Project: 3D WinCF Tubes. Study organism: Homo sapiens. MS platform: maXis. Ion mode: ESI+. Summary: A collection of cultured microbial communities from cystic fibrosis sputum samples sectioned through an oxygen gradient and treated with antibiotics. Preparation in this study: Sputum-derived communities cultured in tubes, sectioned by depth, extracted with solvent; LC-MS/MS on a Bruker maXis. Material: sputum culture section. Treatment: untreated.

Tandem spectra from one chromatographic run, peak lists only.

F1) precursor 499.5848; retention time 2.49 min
strong (>30%): 112.0448 136.0585 152.0526
medium (5-30%): 80.0822 97.0237 294.9868 312.1874 348.0723 355.0423 374.1367

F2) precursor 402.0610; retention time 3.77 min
strong (>30%): 105.9736 120.0757 166.0835 180.9877
medium (5-30%): 103.0483 121.0774 129.1004 208.9872 236.9854 357.0332

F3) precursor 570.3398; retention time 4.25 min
strong (>30%): 184.0699
medium (5-30%): 99.0624 124.9954 139.0860 163.1350 239.1401 376.9328 388.1533 504.3426 534.3395

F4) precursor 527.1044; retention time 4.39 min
strong (>30%): 207.0303 225.0405 527.1055
medium (5-30%): 84.0822 189.0194 195.0311 208.0305 225.0891 246.0423 368.0705

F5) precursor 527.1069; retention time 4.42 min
strong (>30%): 189.0181 207.0322 228.0360 527.1053
medium (5-30%): 225.0439 246.0387 280.0507 312.1485 355.0958 394.0977

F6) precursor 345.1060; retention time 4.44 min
strong (>30%): 195.0365
medium (5-30%): 131.0650 148.0553 149.0439 175.1104 189.0238 196.0341 209.0906 227.0615 247.0431

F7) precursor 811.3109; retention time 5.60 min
strong (>30%): 425.1346 426.1400
medium (5-30%): 201.1279 292.9738 299.2094 426.1806 427.1339 557.9354 563.9381 755.0447

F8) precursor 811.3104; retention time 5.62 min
strong (>30%): 425.1348 426.1330
medium (5-30%): 195.0345 208.2636 286.1208 379.8985 426.2340 427.1371 511.1912 751.5749

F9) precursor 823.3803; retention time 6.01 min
strong (>30%): 437.1923 438.1953
medium (5-30%): 140.9939 168.8153 176.0562 203.1461 265.2645 302.9453 499.0576 540.3422

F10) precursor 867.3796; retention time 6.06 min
strong (>30%): 453.1670 454.1721
medium (5-30%): 107.0817 173.1092 229.7988 437.1943 453.2175 455.1653 565.1338 621.3300

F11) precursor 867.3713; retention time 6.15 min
strong (>30%): 453.1666
medium (5-30%): 454.1693 455.1664
weak (<5%): 438.2028

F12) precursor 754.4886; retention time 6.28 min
strong (>30%): 184.0692 437.1910 438.1960
medium (5-30%): 89.0368 238.1515 269.2162 273.9237 319.0916 344.0562 380.9421

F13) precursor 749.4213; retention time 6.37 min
strong (>30%): 335.2147 437.1922 438.1962
medium (5-30%): 184.0679 323.1235 336.2224 383.1602 415.1118 440.2102 730.9767

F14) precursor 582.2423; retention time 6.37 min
strong (>30%): 437.1919
medium (5-30%): 153.9398 166.0551 166.1064 167.1251 187.1346 213.0617 270.1691 272.9930 295.1350

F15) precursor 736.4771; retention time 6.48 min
strong (>30%): 437.1942
medium (5-30%): 184.0679 438.1953 439.1991
weak (<5%): 322.2921 324.1357 368.9977 398.9584 436.1824 599.4999

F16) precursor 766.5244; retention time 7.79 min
strong (>30%): 184.0706 185.0760 277.2191 341.3034 507.4034 508.4130 589.4796 590.4843 607.4954 627.5365

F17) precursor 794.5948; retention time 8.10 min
strong (>30%): 184.0701
medium (5-30%): 185.0733 341.3005 599.4598 605.5574 606.5486 607.5543 756.5322 772.5462 794.5992

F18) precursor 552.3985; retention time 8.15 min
strong (>30%): 184.0698 552.4063
medium (5-30%): 86.0902 104.1014 124.9959 154.0781 173.1433 270.3136 334.2525 365.3184

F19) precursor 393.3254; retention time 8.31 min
strong (>30%): 393.3251
medium (5-30%): 91.0439 98.9774 183.8938 184.0756 188.1313 195.0846 195.1041 291.1260 328.2718

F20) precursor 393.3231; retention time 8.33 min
strong (>30%): 182.0794 393.3242
medium (5-30%): 133.9665 150.0185 167.0400 184.0740 197.0986 318.1574 345.2841 348.1082

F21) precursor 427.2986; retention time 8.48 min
strong (>30%): 159.0168
medium (5-30%): 95.0825 111.0487 140.1711 161.0191 184.0733 250.2057 295.2407 324.2668 336.2793

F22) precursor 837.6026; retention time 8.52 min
strong (>30%): 184.0702
medium (5-30%): 124.9919 185.0729 577.5197 818.5917 837.5909
weak (<5%): 186.0691 578.5217 718.5025 834.5919

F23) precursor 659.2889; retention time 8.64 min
strong (>30%): 659.2870
medium (5-30%): 133.1030 301.2314 325.2747 470.1396 511.8792 582.2460 583.2458 584.2516 639.3117

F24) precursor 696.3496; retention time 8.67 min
strong (>30%): 659.2875
medium (5-30%): 184.0693 581.2439 582.2475 637.3024 660.2900
weak (<5%): 393.0827 525.1799

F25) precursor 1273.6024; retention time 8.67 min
strong (>30%): 637.3051 638.3088
medium (5-30%): 639.3159 659.2966
weak (<5%): 101.0670 432.7313 581.2532 582.2396 637.3945 773.5660

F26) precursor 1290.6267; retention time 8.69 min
strong (>30%): 637.3030 638.3033 659.2876
medium (5-30%): 402.3643 637.4387 639.3096 654.3279 655.3369 659.1191 660.2788

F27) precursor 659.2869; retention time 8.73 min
strong (>30%): 659.2866
medium (5-30%): 120.0850 165.0831 165.1572 184.0681 284.0533 290.0821 388.3137 393.0826 583.2513

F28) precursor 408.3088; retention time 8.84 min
strong (>30%): 122.0534 124.9963 178.1165 182.0804 184.0709 193.1324 206.1471 250.1761 251.1863 266.1687

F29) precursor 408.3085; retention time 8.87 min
strong (>30%): 94.0201 164.1031 184.0704 206.1489 250.1746
medium (5-30%): 81.0110 108.0375 150.0881 178.1138 266.1693

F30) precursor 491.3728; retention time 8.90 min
strong (>30%): 489.3149
medium (5-30%): 102.0587 133.0824 184.0696 211.0471 232.0977 257.1173 318.2468 362.2662 373.2100

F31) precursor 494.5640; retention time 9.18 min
strong (>30%): 494.5641
medium (5-30%): 99.1157 121.0591 149.0219 184.0741 244.2917 262.2004 302.0838 333.7104 416.3435

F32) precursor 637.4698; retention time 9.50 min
strong (>30%): 89.0544 101.0670 117.0869 133.0821 177.1066 184.0715 185.0751 210.1223 221.1411 341.3414

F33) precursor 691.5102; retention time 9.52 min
strong (>30%): 184.0703 688.4786 689.4962 691.5129
medium (5-30%): 85.8764 109.0595 225.2174 353.2285 552.5778 651.4305

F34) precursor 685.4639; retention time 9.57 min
strong (>30%): 339.2892 685.4654
medium (5-30%): 184.0758 269.1763 277.2151 319.2250 333.2099 509.3832 615.4995 683.4514

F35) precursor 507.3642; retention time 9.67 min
strong (>30%): 132.0967 256.2597 284.2926 507.3634
medium (5-30%): 116.1013 172.1659 195.1509 313.2738 354.0192 505.4057

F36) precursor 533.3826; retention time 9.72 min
strong (>30%): 251.1253 339.2898 533.3843
medium (5-30%): 83.0772 105.0610 195.0954 282.2742 489.3601 514.5145 531.4347

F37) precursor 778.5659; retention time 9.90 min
strong (>30%): 146.9776 184.0702 721.4783
medium (5-30%): 575.5022 576.5031 597.4822 598.4839 722.4834 723.4871 778.5704

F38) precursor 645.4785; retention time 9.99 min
strong (>30%): 645.4849
medium (5-30%): 161.1102 207.0892 211.2060 265.1610 333.2076 571.4649 634.4100 642.4412 643.6070

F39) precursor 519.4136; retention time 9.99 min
strong (>30%): 230.1546 293.2158 358.4247 475.3568 477.3669 478.3755 503.3947 504.5031 519.4141
medium (5-30%): 477.6566

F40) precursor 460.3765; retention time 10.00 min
strong (>30%): 418.3284 460.3747
medium (5-30%): 109.0823 146.0956 154.0810 351.3287 394.3449 419.3355 420.3465 446.4473

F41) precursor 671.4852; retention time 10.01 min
strong (>30%): 671.4923
medium (5-30%): 139.1096 189.1144 264.2687 302.2194 311.2560 333.2032 339.2916 405.3330 669.4748

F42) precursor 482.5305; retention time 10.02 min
strong (>30%): 254.2853 391.3162 464.5183 480.5515 482.5299
medium (5-30%): 111.1182 182.1217 184.0368 441.3795 479.5269

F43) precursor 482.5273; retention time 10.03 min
strong (>30%): 391.3108 421.3037 480.5497 482.5253
medium (5-30%): 161.0920 208.1341 211.0292 409.2711 420.3139 425.3594

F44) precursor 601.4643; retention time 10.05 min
strong (>30%): 601.4612
medium (5-30%): 151.1063 228.1437 313.1423 431.2755 467.3498 538.2496 558.5544 599.3134 599.4404

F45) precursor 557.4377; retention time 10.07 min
strong (>30%): 557.4380
medium (5-30%): 86.0943 174.0915 264.2706 272.3204 297.2736 368.3337 392.3475 479.4222 549.0878

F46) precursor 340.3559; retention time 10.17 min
strong (>30%): 340.3566
medium (5-30%): 92.0538 107.0794 124.9943 136.0988 173.0985 214.0987 280.2964 298.1923 338.3347

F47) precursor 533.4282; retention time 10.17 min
strong (>30%): 378.2932 491.3828 533.4272
medium (5-30%): 81.0670 93.0656 193.1069 473.3663 485.0522 492.4796 531.4727

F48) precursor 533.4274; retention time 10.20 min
strong (>30%): 105.0628 168.0644 184.0769 284.2903 392.3509 491.3866 492.3757 492.4070 530.4022 533.4278

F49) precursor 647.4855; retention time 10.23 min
strong (>30%): 184.0708 647.4814
medium (5-30%): 222.0865 351.3353 358.3036 366.3899 391.2490 498.3687 644.6013 645.4731

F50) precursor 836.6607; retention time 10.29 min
strong (>30%): 184.0704 836.6544
medium (5-30%): 146.9785 185.0768 577.5091 597.4681 721.4827 779.6159 781.4891 833.5571

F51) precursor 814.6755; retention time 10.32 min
strong (>30%): 184.0698 264.2690 634.6184
medium (5-30%): 207.9950 265.2669 604.6065 616.6021 635.6149 797.6803 811.6041

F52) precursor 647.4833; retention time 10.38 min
strong (>30%): 184.0707 647.4799
medium (5-30%): 176.1459 252.2654 264.2635 391.2071 475.3410 489.3604 537.3723 645.4754

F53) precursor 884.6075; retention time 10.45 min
strong (>30%): 884.6085
medium (5-30%): 184.0699 283.0130 305.9786 325.2324 419.1362 603.5378 605.5485 725.5710 882.7003

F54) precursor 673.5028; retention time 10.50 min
strong (>30%): 673.5007
medium (5-30%): 121.0981 227.1217 333.2455 335.2183 467.4028 467.4406 529.4374 671.4852
weak (<5%): 320.1044

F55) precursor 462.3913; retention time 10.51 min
strong (>30%): 420.3393 459.4220 462.3955
medium (5-30%): 85.0970 117.1127 166.0963 193.0907 226.9450 237.2136 242.2902

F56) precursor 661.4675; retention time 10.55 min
strong (>30%): 661.4642
medium (5-30%): 119.0811 128.0785 195.0963 264.2650 405.2264 468.3843 489.3561 490.3603 523.4617

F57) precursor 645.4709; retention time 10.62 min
strong (>30%): 645.4703
medium (5-30%): 140.1430 251.1154 313.2720 314.2812 333.2031 333.2281 335.2176 389.2270 392.2369

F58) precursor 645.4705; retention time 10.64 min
strong (>30%): 645.4705
medium (5-30%): 110.0667 133.0839 262.2517 313.2683 333.2027 335.2190 389.2236 507.4391 643.5110

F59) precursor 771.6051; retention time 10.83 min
strong (>30%): 184.0691 771.6028
medium (5-30%): 91.8614 120.9582 130.0929 185.0724 589.4886 627.5303 756.5534 757.5511

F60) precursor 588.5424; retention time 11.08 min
strong (>30%): 111.0786 305.2964 585.4636 588.5462
medium (5-30%): 165.0913 183.1052 283.3042 374.1449 576.6482 586.5774
